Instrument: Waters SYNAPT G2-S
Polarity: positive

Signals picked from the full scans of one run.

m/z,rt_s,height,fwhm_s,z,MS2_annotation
196.0736,425,1.1e5,16,1,
153.0411,425,7.1e4,16,-,
360.0771,425,4.7e4,16,-,
175.0021,425,4.4e4,16,1,
278.1318,425,4.1e4,16,1,
404.1604,425,4.1e4,25,1,
180.0999,425,3.1e4,16,1,
228.9523,425,2.6e4,12,-,
136.0145,425,2.4e4,12,-,
110.0353,425,1.4e4,16,-,
333.0662,425,1.2e4,25,1,
246.1813,430,7.8e5,17,1,
244.0790,430,1.3e5,14,1,
100.0762,430,2.7e4,17,-,
260.0526,430,1.3e4,14,-,
266.1609,430,1.1e4,17,-,
355.2627,433,1.4e5,17,1,
373.2729,433,2.8e4,25,1,C24H37O3+
276.1802,433,2.7e4,14,-,
284.1368,433,1.6e4,21,1,
430.3154,433,1.4e4,17,1,
593.3316,438,1.4e5,22,1,
591.3164,438,4.7e4,17,1,
144.1025,442,7.3e5,14,-,
182.0581,442,2.6e5,14,1,
166.0844,442,1.3e5,14,-,
156.0427,447,2.7e5,17,1,
140.0687,447,2.0e5,17,1,
257.1471,447,1.5e5,12,1,
218.1387,447,2.4e4,12,1,
135.0307,447,1.2e4,12,-,
118.0870,451,6.6e5,17,1,
355.2626,451,5.4e4,17,1,
112.0528,451,2.3e4,17,-,
357.2777,454,1.8e4,20,1,
167.0489,459,9.3e4,13,-,
104.1076,462,1.7e5,17,1,
229.1551,476,1.9e4,20,1,
634.3144,479,1.9e4,17,-,
200.1217,479,1.3e4,20,1,
137.0715,483,1.7e5,16,-,
439.1003,483,1.3e4,29,1,
444.1619,483,1.1e4,20,-,
157.0978,488,1.8e4,25,-,
262.1647,491,1.9e5,17,1,
138.0555,491,1.2e5,17,1,
120.1024,491,2.6e4,17,-,
163.9695,491,1.4e4,33,-,
102.0919,491,1.2e4,26,-,
204.1231,500,3.3e5,17,1,
136.0761,500,6.6e4,17,-,
119.0496,500,5.2e4,12,-,
609.3016,500,5.1e4,21,1,
521.1765,500,4.0e4,16,1,
123.0445,500,3.8e4,12,-,
145.0499,500,3.3e4,17,-,
147.0443,500,3.2e4,12,-,
165.0551,500,2.5e4,12,-,
593.3280,500,1.8e4,12,-,
430.1557,500,1.8e4,12,-,
355.2622,500,1.5e4,17,1,
201.9338,500,1.1e4,36,-,
401.2498,500,1.1e4,12,-,
246.1811,505,6.6e4,50,1,
811.0288,505,1.7e4,47,1,
288.9849,508,3.3e4,43,1,
311.1598,512,2.7e5,12,-,C15H23N2O5+
126.0224,512,7.5e4,38,-,
413.9995,512,5.2e4,43,-,
539.0192,512,1.6e4,26,1,
251.0368,512,1.3e4,16,-,
108.0119,512,1.3e4,38,-,
773.0750,517,2.6e5,17,1,
427.1385,517,2.1e5,14,-,C16H23N6O6S+
186.0876,517,1.1e5,26,-,
402.1256,517,1.1e5,17,1,
276.1438,517,9.9e4,17,1,
258.1334,517,5.1e4,17,1,
230.1385,517,3.4e4,17,1,
789.0439,517,2.4e4,21,1,
163.9779,517,2.2e4,21,-,
496.3381,517,1.8e4,46,1,
398.0307,517,1.7e4,30,-,
174.1240,517,1.4e4,12,-,
273.0179,517,1.3e4,21,-,
269.1234,517,1.2e4,14,-,
523.0454,517,1.1e4,26,-,
310.1285,517,1.1e4,59,-,
110.0718,521,1.2e5,17,-,
136.0622,521,1.1e5,14,-,
234.1488,521,5.8e4,14,-,
156.0773,521,5.2e4,17,-,
415.1224,521,2.0e4,17,-,
144.0660,521,1.7e4,26,-,
407.2285,521,1.6e4,25,1,
227.1031,521,1.5e4,25,-,
617.3618,521,1.2e4,12,-,
248.1495,526,1.3e6,17,1,
379.1204,526,6.3e4,14,-,
189.0759,526,5.9e4,17,-,
203.0526,526,4.9e4,17,-,
348.1693,526,3.9e4,17,-,
395.0942,526,3.3e4,14,-,
460.1680,526,2.4e4,14,-,
183.0768,526,2.1e4,21,-,
276.0899,526,2.1e4,17,-,
253.1167,526,1.5e4,21,-,
294.1003,526,1.3e4,14,-,
145.0498,526,1.1e4,17,-,
192.1231,526,1.1e4,47,-,
364.1209,530,3.3e5,21,1,C12H23NNaO10+
610.3579,530,4.0e4,21,1,
277.0897,530,3.7e4,17,-,
201.0872,530,3.1e4,17,-,
608.3429,530,2.6e4,17,-,
244.0782,530,2.1e4,26,-,
307.0431,530,2.0e4,17,-,
260.0530,530,1.8e4,16,-,
263.0734,530,1.6e4,14,-,
419.1421,530,1.6e4,17,-,
428.1520,530,1.2e4,12,-,
391.1009,530,1.2e4,14,-,
162.1126,530,1.2e4,17,-,
162.0763,530,1.1e4,25,-,
576.2353,530,1.1e4,17,-,
380.0947,535,3.8e5,16,1,
216.0981,535,3.5e5,12,-,
779.3887,535,8.9e4,25,-,
262.1283,535,8.6e4,16,-,
204.1343,535,5.6e4,21,1,
244.1180,535,4.7e4,21,-,
202.0689,535,3.9e4,16,-,
342.1391,535,3.1e4,21,-,
143.0312,535,2.2e4,21,-,
302.1206,535,1.3e4,12,-,
116.0711,535,1.2e4,26,-,
491.0987,538,2.1e5,12,-,
280.1590,538,9.1e4,12,1,
157.0976,538,6.2e4,21,1,
326.1224,538,1.8e4,21,-,
186.1065,542,1.7e6,12,1,
230.0960,542,7.2e5,12,1,C9H16N3O2S+
457.1679,542,4.9e5,12,1,
268.0516,542,3.7e5,17,1,
497.1381,542,3.0e5,12,1,
127.0331,542,2.7e5,12,1,
481.1650,542,1.7e5,12,1,
252.0778,542,1.2e5,12,1,
164.9886,542,5.1e4,17,-,
310.1155,542,4.1e4,12,1,
398.0944,542,3.6e4,12,-,
180.9835,542,2.5e4,17,-,
224.0621,542,1.8e4,17,-,
354.1052,542,1.6e4,25,-,
208.0880,542,1.5e4,17,-,
149.0145,542,1.5e4,17,-,
413.1782,542,1.2e4,16,-,
165.0096,542,1.1e4,17,-,
297.1445,547,1.5e5,21,-,
495.1234,547,1.1e5,17,1,
176.1284,547,8.5e4,14,-,
184.0905,547,7.7e4,21,-,
479.1495,547,5.7e4,17,1,
288.2027,551,4.8e4,21,1,
344.2063,551,2.1e4,17,-,
239.1135,551,1.7e4,17,-,
160.0973,556,1.4e5,17,1,C7H14NO3+
357.2491,556,5.7e4,63,1,
240.0957,556,2.3e4,12,-,
100.0762,556,1.8e4,17,-,
375.2231,556,1.5e4,44,-,
758.2192,556,1.3e4,33,1,
235.1187,556,1.2e4,22,-,
832.2378,556,1.1e4,30,1,
241.1547,556,1.1e4,72,1,
270.0640,559,2.4e5,21,1,C8H16NO7S+
417.2448,559,2.2e5,12,-,C17H33N6O6+
252.0536,559,1.4e5,25,-,
204.0326,559,2.5e4,21,-,
138.0223,559,1.9e4,21,-,
143.0820,564,8.1e4,16,-,
203.1392,568,1.2e5,30,-,
510.1939,568,1.8e4,17,-,
308.0196,572,6.7e4,12,-,
126.0223,572,6.2e4,16,-,
290.0091,572,6.1e4,16,1,
168.0327,572,3.2e4,16,-,
234.0430,572,2.9e4,12,-,
245.9418,572,2.5e4,12,-,
205.9884,572,2.1e4,12,-,
288.0741,572,1.8e4,12,-,
163.9782,572,1.7e4,12,-,
348.0118,572,1.1e4,21,-,
192.0326,572,1.1e4,12,-,
363.9859,577,6.2e5,12,1,
243.9443,577,1.6e5,12,-,
281.8999,577,2.6e4,12,-,
310.0189,577,1.7e4,12,-,
201.9338,577,1.2e4,21,-,
469.0957,580,3.9e5,14,-,
